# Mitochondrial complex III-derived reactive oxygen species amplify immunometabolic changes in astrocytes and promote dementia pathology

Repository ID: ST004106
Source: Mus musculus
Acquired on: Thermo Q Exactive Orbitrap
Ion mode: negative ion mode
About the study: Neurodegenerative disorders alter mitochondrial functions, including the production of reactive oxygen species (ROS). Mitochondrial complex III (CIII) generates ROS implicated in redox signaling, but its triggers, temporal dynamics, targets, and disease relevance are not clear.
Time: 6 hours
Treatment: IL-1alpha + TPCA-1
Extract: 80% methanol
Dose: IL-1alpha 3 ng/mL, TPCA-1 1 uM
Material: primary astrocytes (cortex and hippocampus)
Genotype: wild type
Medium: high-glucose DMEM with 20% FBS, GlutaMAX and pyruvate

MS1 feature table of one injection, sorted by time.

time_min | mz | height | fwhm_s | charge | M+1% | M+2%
8.06 | 313.026 | 1.0e5 | 20 | 1 | 35 | -
8.06 | 128.072 | 5.8e4 | 43 | - | - | -
8.06 | 314.041 | 5.6e4 | 21 | - | - | -
8.06 | 138.030 | 5.3e4 | 5 | - | - | -
8.06 | 162.023 | 4.3e4 | 14 | - | - | -
8.06 | 531.003 | 4.1e4 | 18 | - | - | -
8.06 | 455.050 | 3.8e4 | 19 | - | - | -
8.06 | 268.991 | 3.2e4 | 6 | - | - | -
8.06 | 183.102 | 2.4e4 | 11 | - | - | -
8.08 | 425.040 | 1.7e5 | 29 | - | - | -
8.08 | 89.032 | 1.1e5 | 14 | - | - | -
8.08 | 507.042 | 1.0e5 | 20 | - | - | -
8.08 | 89.016 | 8.6e4 | 16 | - | - | -
8.08 | 201.057 | 4.9e4 | 13 | - | - | -
8.08 | 591.012 | 4.6e4 | 6 | - | - | -
8.08 | 320.971 | 4.3e4 | 26 | - | - | -
8.08 | 427.036 | 4.2e4 | 33 | - | - | -
8.08 | 260.975 | 3.9e4 | 48 | - | - | -
8.08 | 104.043 | 3.4e4 | 10 | - | - | -
8.08 | 593.010 | 3.2e4 | 11 | - | - | -
8.08 | 523.017 | 2.5e4 | 13 | - | - | -
8.10 | 260.963 | 8.1e4 | 63 | - | - | -
8.10 | 367.028 | 5.7e4 | 35 | - | - | -
8.10 | 342.966 | 5.5e4 | 34 | - | - | -
8.10 | 194.906 | 4.9e4 | 27 | - | - | -
8.10 | 463.008 | 3.9e4 | 20 | - | - | -
8.10 | 228.085 | 3.6e4 | 13 | - | - | -
8.10 | 329.013 | 3.1e4 | 19 | - | - | -
8.10 | 509.040 | 3.1e4 | 6 | - | - | -
8.10 | 141.067 | 3.0e4 | 11 | - | - | -
8.10 | 486.049 | 2.5e4 | 10 | - | - | -
8.12 | 117.075 | 1.7e5 | 4 | - | - | -
8.12 | 89.003 | 1.4e5 | 11 | - | - | -
8.12 | 125.001 | 5.8e4 | 5 | - | - | -
8.12 | 138.031 | 5.0e4 | 8 | - | - | -
8.12 | 178.960 | 4.8e4 | 88 | - | - | -
8.14 | 146.046 | 1.0e5 | 16 | - | - | -
8.16 | 192.033 | 2.6e4 | 16 | - | - | -
8.19 | 285.026 | 1.4e5 | 110 | - | - | -
8.19 | 116.066 | 8.4e4 | 12 | - | - | -
8.19 | 288.093 | 5.0e4 | 11 | - | - | -
8.19 | 174.077 | 3.5e4 | 16 | - | - | -
8.19 | 157.036 | 3.0e4 | 47 | - | - | -
8.19 | 179.046 | 2.8e4 | 52 | - | - | -
8.19 | 159.102 | 2.7e4 | 57 | - | - | -
8.21 | 174.030 | 8.3e4 | 16 | - | - | -
8.21 | 305.023 | 7.4e4 | 95 | - | - | -
8.21 | 564.100 | 5.1e4 | 17 | 1 | 57 | -
8.21 | 201.015 | 4.9e4 | 9 | - | - | -
8.21 | 176.027 | 3.2e4 | 15 | - | - | -
8.23 | 255.132 | 5.4e4 | 12 | - | - | -
8.23 | 133.052 | 3.9e4 | 31 | - | - | -
8.23 | 132.868 | 3.6e4 | 48 | - | - | -
8.23 | 135.050 | 3.0e4 | 31 | - | - | -
8.25 | 138.030 | 4.4e4 | 6 | - | - | -
8.25 | 260.981 | 3.2e4 | 48 | - | - | -
8.25 | 135.945 | 2.6e4 | 44 | - | - | -
8.25 | 212.059 | 2.4e4 | 9 | - | - | -
8.25 | 208.934 | 2.4e4 | 11 | - | - | -
8.27 | 116.066 | 1.8e5 | 7 | - | - | -
8.27 | 400.094 | 1.3e5 | 15 | 1 | 35 | 23
8.27 | 482.097 | 9.3e4 | 15 | 1 | 48 | 30
8.27 | 422.089 | 9.3e4 | 15 | 1 | 27 | -
8.27 | 188.092 | 8.9e4 | 17 | - | - | -
8.27 | 234.038 | 3.8e4 | 16 | - | - | -
8.27 | 318.993 | 3.7e4 | 29 | - | - | -
8.27 | 134.028 | 3.5e4 | 11 | - | - | -
8.27 | 199.072 | 3.3e4 | 14 | - | - | -
8.27 | 280.078 | 2.9e4 | 9 | - | - | -
8.27 | 457.152 | 2.5e4 | 7 | - | - | -
8.29 | 340.086 | 2.7e5 | 15 | 1 | 22 | 12
8.29 | 92.975 | 2.5e5 | 241 | - | - | -
8.29 | 94.981 | 2.5e5 | 12 | - | - | -
8.29 | 217.003 | 1.2e5 | 203 | - | - | -
8.29 | 315.141 | 6.2e4 | 11 | - | - | -
8.29 | 196.072 | 5.4e4 | 15 | - | - | -
8.29 | 283.078 | 5.4e4 | 17 | - | - | -
8.29 | 504.092 | 5.2e4 | 15 | - | - | -
8.29 | 539.155 | 3.2e4 | 7 | - | - | -
8.29 | 214.048 | 2.6e4 | 10 | - | - | -
8.29 | 343.060 | 2.4e4 | 5 | - | - | -
8.31 | 117.069 | 1.1e5 | 14 | - | - | -
8.31 | 201.049 | 1.1e5 | 16 | - | - | -
8.31 | 179.958 | 7.4e4 | 11 | - | - | -
8.31 | 299.002 | 5.3e4 | 88 | - | - | -
8.31 | 121.944 | 4.7e4 | 30 | - | - | -
8.31 | 142.025 | 3.5e4 | 49 | - | - | -
8.31 | 313.125 | 3.3e4 | 10 | - | - | -
8.31 | 162.031 | 3.0e4 | 168 | - | - | -
8.33 | 217.083 | 1.2e5 | 16 | - | - | -
8.33 | 168.078 | 1.0e5 | 16 | - | - | -
8.33 | 236.060 | 7.6e4 | 12 | - | - | -
8.33 | 235.953 | 4.3e4 | 14 | - | - | -
8.33 | 101.981 | 2.7e4 | 33 | - | - | -
8.33 | 232.023 | 2.5e4 | 6 | - | - | -
8.35 | 203.029 | 1.6e5 | 202 | - | - | -
8.35 | 338.070 | 1.1e5 | 14 | 1 | 18 | 17
8.35 | 152.002 | 5.0e4 | 15 | - | - | -
8.35 | 420.073 | 4.8e4 | 14 | - | - | -
8.35 | 116.105 | 4.6e4 | 11 | - | - | -
